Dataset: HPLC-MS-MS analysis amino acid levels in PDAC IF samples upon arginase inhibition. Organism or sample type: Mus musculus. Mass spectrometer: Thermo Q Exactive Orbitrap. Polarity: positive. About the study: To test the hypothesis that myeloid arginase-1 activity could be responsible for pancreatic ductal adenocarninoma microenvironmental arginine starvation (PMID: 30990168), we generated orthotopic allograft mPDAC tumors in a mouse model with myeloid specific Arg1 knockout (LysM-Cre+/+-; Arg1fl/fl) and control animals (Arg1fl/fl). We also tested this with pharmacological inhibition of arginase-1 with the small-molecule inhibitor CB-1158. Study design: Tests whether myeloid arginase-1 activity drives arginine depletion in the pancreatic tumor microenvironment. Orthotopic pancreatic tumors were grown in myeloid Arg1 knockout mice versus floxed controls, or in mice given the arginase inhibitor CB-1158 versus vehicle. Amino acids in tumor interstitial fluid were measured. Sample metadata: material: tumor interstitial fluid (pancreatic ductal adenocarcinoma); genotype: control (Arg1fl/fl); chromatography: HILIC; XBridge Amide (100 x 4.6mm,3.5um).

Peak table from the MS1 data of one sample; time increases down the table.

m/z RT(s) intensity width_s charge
371.1009 206 9.5e4 16 -
488.3939 206 6.5e4 10 -
172.1153 206 6.2e4 11 -
367.3351 206 5.4e4 12 -
462.1457 207 2.8e5 18 1
420.3316 207 1.1e5 13 -
81.0698 207 8.1e4 10 -
488.4325 207 8.0e4 11 -
297.0823 207 5.6e4 7 -
463.1292 207 5.5e4 11 -
400.2536 208 8.1e5 6 1
173.1324 208 5.5e5 10 -
444.3788 208 5.0e5 8 1
416.2669 208 3.6e5 13 -
163.1479 208 3.5e5 10 -
437.2055 208 3.1e5 11 -
272.2217 208 2.0e5 11 -
254.2113 208 1.7e5 22 -
245.1745 208 1.5e5 14 -
313.1432 208 1.1e5 10 -
457.2451 208 9.6e4 7 -
170.1538 208 8.5e4 10 -
237.1847 208 7.0e4 10 -
373.1216 208 6.2e4 7 -
135.1167 208 6.0e4 7 -
381.3138 208 5.9e4 6 -
457.3027 210 7.6e5 11 1
198.1850 210 6.0e5 10 1
408.3074 210 5.9e5 8 1
386.3261 210 5.7e5 13 1
209.1772 210 5.1e5 10 1
191.1428 210 4.2e5 10 1
208.1694 210 4.0e5 10 -
460.2932 210 3.8e5 11 1
421.2323 210 3.6e5 11 1
427.2344 210 3.3e5 10 -
355.3676 210 2.5e5 11 -
181.1585 210 2.4e5 11 -
211.1689 210 2.2e5 11 -
413.2298 210 1.7e5 11 -
413.1951 210 1.7e5 24 -
149.1323 210 1.3e5 10 -
128.1068 210 1.3e5 7 -
481.2220 210 1.3e5 4 -
443.2050 210 1.2e5 6 -
65.0192 210 1.1e5 15 -
95.0854 210 1.1e5 10 -
199.1930 210 1.1e5 10 -
131.0854 210 9.3e4 14 -
200.1642 210 9.2e4 11 -
365.2219 210 8.7e4 10 -
451.3396 210 8.2e4 7 -
403.3511 210 7.7e4 6 -
115.0753 210 7.5e4 31 -
192.1507 210 7.4e4 8 -
435.1560 210 6.7e4 6 -
230.2020 210 5.8e4 7 -
319.2834 210 5.3e4 11 -
341.3045 211 8.4e5 18 1
354.3360 211 8.0e5 10 1
446.3830 211 6.6e5 17 1
409.2800 211 3.6e5 12 1
392.2535 211 3.5e5 7 -
466.4086 211 2.5e5 6 -
407.1378 211 2.5e5 10 -
227.1638 211 2.4e5 11 -
346.3310 211 2.3e5 24 -
380.3363 211 2.2e5 14 -
452.3947 211 2.2e5 7 -
368.3159 211 2.1e5 11 -
390.2776 211 1.9e5 10 -
361.2333 211 1.8e5 10 -
467.3129 211 1.8e5 10 -
399.1923 211 1.7e5 12 -
267.2681 211 1.7e5 14 -
494.2056 211 1.7e5 14 -
392.2924 211 1.7e5 10 -
263.1277 211 1.5e5 20 -
411.3459 211 1.3e5 7 -
393.0166 211 1.3e5 8 -
429.3569 211 1.3e5 8 -
410.3728 211 1.3e5 10 -
460.2313 211 1.2e5 10 -
334.3101 211 1.1e5 6 -
487.3386 211 1.1e5 14 -
437.1494 211 8.1e4 7 -
109.1011 211 5.4e4 14 -
122.0810 213 7.9e5 20 -
336.3257 213 7.5e5 8 1
443.2396 213 7.5e5 8 1
98.3201 213 4.8e5 11 -
439.2815 213 4.0e5 8 -
407.3009 213 3.2e5 8 -
430.2086 213 2.7e5 10 -
383.3150 213 2.7e5 10 -
243.1013 213 2.7e5 14 -
369.1821 213 2.7e5 11 -
81.9878 213 2.5e5 15 -
450.3067 213 2.2e5 10 -
478.3726 213 2.1e5 10 -
